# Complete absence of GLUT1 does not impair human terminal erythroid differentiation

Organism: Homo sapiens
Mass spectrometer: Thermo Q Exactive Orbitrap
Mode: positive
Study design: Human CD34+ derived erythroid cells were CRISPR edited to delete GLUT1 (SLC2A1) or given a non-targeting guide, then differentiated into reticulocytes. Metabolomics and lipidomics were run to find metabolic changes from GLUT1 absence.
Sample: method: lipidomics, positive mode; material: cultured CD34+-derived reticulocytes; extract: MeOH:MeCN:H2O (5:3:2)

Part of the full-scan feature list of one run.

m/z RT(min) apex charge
545.310 2.04 1.0e6 -
713.472 2.04 3.1e5 1
830.552 2.04 2.1e5 1
550.386 2.04 2.1e5 -
715.488 2.06 1.2e7 1
679.417 2.06 1.7e6 -
695.391 2.06 1.6e6 -
267.122 2.06 1.1e6 -
323.185 2.06 9.8e5 -
354.336 2.06 5.5e5 1
664.454 2.06 3.9e5 1
336.326 2.06 3.9e5 1
806.553 2.06 2.1e5 1
412.389 2.08 1.4e6 1
388.394 2.08 4.6e5 1
834.584 2.08 3.2e5 1
731.483 2.08 1.9e5 1
358.368 2.10 1.0e6 -
371.101 2.10 8.5e5 1
554.176 2.10 7.9e5 1
430.271 2.10 7.3e5 1
678.470 2.10 7.2e5 1
429.273 2.10 4.5e5 -
488.324 2.10 3.9e5 -
282.279 2.10 3.3e5 -
353.266 2.10 2.6e5 -
519.344 2.10 2.2e5 -
792.571 2.10 2.0e5 -
510.392 2.12 1.2e6 -
788.543 2.12 4.0e5 1
508.376 2.12 3.5e5 -
747.534 2.12 3.1e5 -
538.387 2.12 3.0e5 1
681.494 2.14 7.0e5 -
466.329 2.17 1.6e6 -
637.468 2.17 6.2e5 -
692.486 2.17 1.9e5 -
615.455 2.19 6.6e5 -
878.611 2.21 3.0e5 1
836.600 2.23 3.1e6 1
